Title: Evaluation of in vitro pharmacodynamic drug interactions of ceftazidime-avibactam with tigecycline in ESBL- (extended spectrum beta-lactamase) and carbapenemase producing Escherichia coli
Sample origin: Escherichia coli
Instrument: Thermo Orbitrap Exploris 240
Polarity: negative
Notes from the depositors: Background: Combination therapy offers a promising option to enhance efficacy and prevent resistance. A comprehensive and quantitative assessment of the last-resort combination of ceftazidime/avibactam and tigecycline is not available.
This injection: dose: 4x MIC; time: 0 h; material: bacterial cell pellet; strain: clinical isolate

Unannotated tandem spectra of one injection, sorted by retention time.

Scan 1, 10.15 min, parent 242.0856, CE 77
strong (>30%): 160.0831
medium (5-30%): 54.5313 67.5323 101.1708 168.3261 176.9818

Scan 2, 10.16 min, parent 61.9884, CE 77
strong (>30%): 61.9885
medium (5-30%): 45.9935

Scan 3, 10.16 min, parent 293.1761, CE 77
strong (>30%): 220.1477 221.1547 236.1049
medium (5-30%): 80.1105 128.8277 274.8796

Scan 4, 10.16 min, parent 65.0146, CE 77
strong (>30%): 65.0146

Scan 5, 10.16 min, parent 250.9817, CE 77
strong (>30%): 68.8244 76.0105 87.0087 95.3237 130.5880 177.5678 199.3757 210.9765

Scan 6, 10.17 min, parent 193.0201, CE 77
strong (>30%): 61.9885
medium (5-30%): 108.0426
weak (<5%): 45.9934 77.0285

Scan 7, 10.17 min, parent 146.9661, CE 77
strong (>30%): 61.9885
weak (<5%): 45.9935

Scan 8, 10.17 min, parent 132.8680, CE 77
strong (>30%): 132.8681
medium (5-30%): 84.7095
weak (<5%): 40.7517 42.5260 45.8844 46.2179 105.1915 123.9480

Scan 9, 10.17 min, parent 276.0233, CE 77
strong (>30%): 79.7944 168.9940 171.0096 229.0161
medium (5-30%): 70.7439 88.8019 118.4732 125.7881 132.2774

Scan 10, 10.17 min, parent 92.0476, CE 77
strong (>30%): 92.0475
medium (5-30%): 49.7170 62.5476 65.0148

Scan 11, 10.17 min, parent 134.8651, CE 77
strong (>30%): 134.8656
medium (5-30%): 41.1076 88.1806
weak (<5%): 63.4716 114.6446 123.9209

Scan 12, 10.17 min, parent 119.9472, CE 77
strong (>30%): 61.9885
medium (5-30%): 59.4070 64.6805

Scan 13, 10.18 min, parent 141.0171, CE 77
strong (>30%): 59.0139

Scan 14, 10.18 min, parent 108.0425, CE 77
strong (>30%): 77.0286 108.0426

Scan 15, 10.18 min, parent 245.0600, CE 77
strong (>30%): 61.9884 160.0825
medium (5-30%): 98.0626 143.0564
weak (<5%): 117.9406

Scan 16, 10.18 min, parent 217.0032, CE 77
strong (>30%): 59.0139
medium (5-30%): 174.9923 217.0033
weak (<5%): 55.6398 79.8269 93.6361

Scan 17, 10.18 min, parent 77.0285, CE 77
strong (>30%): 77.0286
medium (5-30%): 41.7604 42.4773 56.9837
weak (<5%): 54.0602 73.1214

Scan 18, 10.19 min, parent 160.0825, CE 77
strong (>30%): 98.0627 143.0559 160.0826
medium (5-30%): 70.0404 74.0158 84.0515 85.0592 113.0734 115.0893
weak (<5%): 76.0319 114.0573 142.0723

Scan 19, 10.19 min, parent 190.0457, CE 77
strong (>30%): 77.0286 108.0425
weak (<5%): 42.9511 59.0139 77.9303

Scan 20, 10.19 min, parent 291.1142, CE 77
strong (>30%): 160.0827
medium (5-30%): 80.8591 98.0625 111.4598 154.8892

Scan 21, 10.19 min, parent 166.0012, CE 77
strong (>30%): 77.0286 108.0425
medium (5-30%): 54.4072 94.5216 131.7547 155.9725

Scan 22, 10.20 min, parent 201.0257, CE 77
strong (>30%): 59.0139
medium (5-30%): 157.0362 201.0254
weak (<5%): 68.3348 137.7261

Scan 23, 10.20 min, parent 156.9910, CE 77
strong (>30%): 59.0140
medium (5-30%): 52.0025 77.2591
weak (<5%): 63.5892 98.2511

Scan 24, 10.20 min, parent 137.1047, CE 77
strong (>30%): 137.1048
medium (5-30%): 115.8381 126.0748

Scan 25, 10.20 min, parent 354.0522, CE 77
strong (>30%): 55.6888 56.4893 60.6416 63.5790 108.0430 201.0941
medium (5-30%): 109.6842

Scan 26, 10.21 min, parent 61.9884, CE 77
strong (>30%): 61.9885
medium (5-30%): 45.9935

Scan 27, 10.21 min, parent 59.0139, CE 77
strong (>30%): 59.0139

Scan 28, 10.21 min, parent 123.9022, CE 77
strong (>30%): 123.9023
medium (5-30%): 66.0930 70.5288 79.3591

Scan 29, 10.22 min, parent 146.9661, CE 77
strong (>30%): 61.9884
weak (<5%): 45.9935

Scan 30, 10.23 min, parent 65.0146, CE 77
strong (>30%): 65.0146
medium (5-30%): 59.3483

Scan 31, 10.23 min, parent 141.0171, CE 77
strong (>30%): 59.0139

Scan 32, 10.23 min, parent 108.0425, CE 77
strong (>30%): 77.0286 108.0426

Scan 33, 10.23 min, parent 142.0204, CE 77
strong (>30%): 59.0139 60.0173
weak (<5%): 40.6431 47.5195 61.8439 120.6937

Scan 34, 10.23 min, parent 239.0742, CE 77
strong (>30%): 108.0426
medium (5-30%): 61.9883 62.9814 77.0287 127.8835 154.0623 186.8426

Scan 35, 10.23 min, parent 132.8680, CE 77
strong (>30%): 132.8681
weak (<5%): 86.4992

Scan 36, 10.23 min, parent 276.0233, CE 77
strong (>30%): 60.0847 168.9932 171.0092 185.0246 226.9992
medium (5-30%): 147.1467

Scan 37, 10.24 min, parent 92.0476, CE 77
strong (>30%): 92.0477
medium (5-30%): 65.0148 69.0254

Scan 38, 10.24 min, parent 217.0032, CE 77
strong (>30%): 59.0139
medium (5-30%): 174.9931 217.0036
weak (<5%): 96.9147

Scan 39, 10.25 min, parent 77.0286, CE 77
strong (>30%): 77.0285
medium (5-30%): 42.8455 49.3926 63.0143

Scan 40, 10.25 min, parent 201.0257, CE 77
strong (>30%): 59.0139
medium (5-30%): 157.0364 201.0264
weak (<5%): 97.8622

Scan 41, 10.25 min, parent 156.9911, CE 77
strong (>30%): 59.0139
medium (5-30%): 49.9108 112.9228 150.0684

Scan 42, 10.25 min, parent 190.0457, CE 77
strong (>30%): 108.0426
medium (5-30%): 77.0285
weak (<5%): 52.6138 62.3310 115.1863 130.2827 168.9411

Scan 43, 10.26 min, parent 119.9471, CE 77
strong (>30%): 61.9885
medium (5-30%): 50.9581 77.9699

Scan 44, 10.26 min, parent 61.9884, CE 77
strong (>30%): 61.9885
medium (5-30%): 45.9935

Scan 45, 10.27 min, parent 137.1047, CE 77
strong (>30%): 137.1049
medium (5-30%): 76.0589 94.9814

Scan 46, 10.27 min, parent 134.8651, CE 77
strong (>30%): 134.8656
weak (<5%): 88.0019

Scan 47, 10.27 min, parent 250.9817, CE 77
strong (>30%): 53.8467 60.3409 87.3603 154.9950 181.2344

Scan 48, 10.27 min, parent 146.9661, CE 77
strong (>30%): 61.9885
weak (<5%): 45.9935

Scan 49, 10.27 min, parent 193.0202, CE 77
strong (>30%): 61.9884
medium (5-30%): 108.0427
weak (<5%): 45.9936 77.0286

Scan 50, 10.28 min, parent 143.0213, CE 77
strong (>30%): 59.0141 61.0181
medium (5-30%): 43.9489 47.9425 61.0146 94.9318

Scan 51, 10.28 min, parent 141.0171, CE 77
strong (>30%): 59.0139

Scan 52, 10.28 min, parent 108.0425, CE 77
strong (>30%): 77.0286 108.0426

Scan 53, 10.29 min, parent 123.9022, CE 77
strong (>30%): 123.9023
medium (5-30%): 62.2700 86.4384 107.6714

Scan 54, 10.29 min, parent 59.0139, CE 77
strong (>30%): 59.0139
medium (5-30%): 46.8455

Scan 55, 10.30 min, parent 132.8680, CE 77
strong (>30%): 132.8680
weak (<5%): 84.8327 86.3904 90.0853 97.7720 118.7846

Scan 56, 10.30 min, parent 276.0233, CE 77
strong (>30%): 98.0625 168.9941 171.0094 196.9995 229.0146

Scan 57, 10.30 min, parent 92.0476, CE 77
strong (>30%): 92.0476
medium (5-30%): 64.5522 79.7254 83.5733

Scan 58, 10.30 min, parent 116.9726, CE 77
strong (>30%): 99.9262
medium (5-30%): 45.0268 69.8772 82.0760 87.0724

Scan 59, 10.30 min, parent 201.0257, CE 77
strong (>30%): 59.0139
medium (5-30%): 157.0361 201.0258

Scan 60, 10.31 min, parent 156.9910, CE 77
strong (>30%): 59.0140
weak (<5%): 133.0471

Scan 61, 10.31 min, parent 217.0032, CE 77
strong (>30%): 59.0139 174.9927
medium (5-30%): 217.0032
weak (<5%): 51.6032 59.7849 72.5788 144.6200

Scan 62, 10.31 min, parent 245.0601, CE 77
strong (>30%): 61.9884 160.0826
medium (5-30%): 67.9818 70.0401

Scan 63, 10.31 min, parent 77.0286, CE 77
strong (>30%): 77.0284
medium (5-30%): 41.2364 48.4820
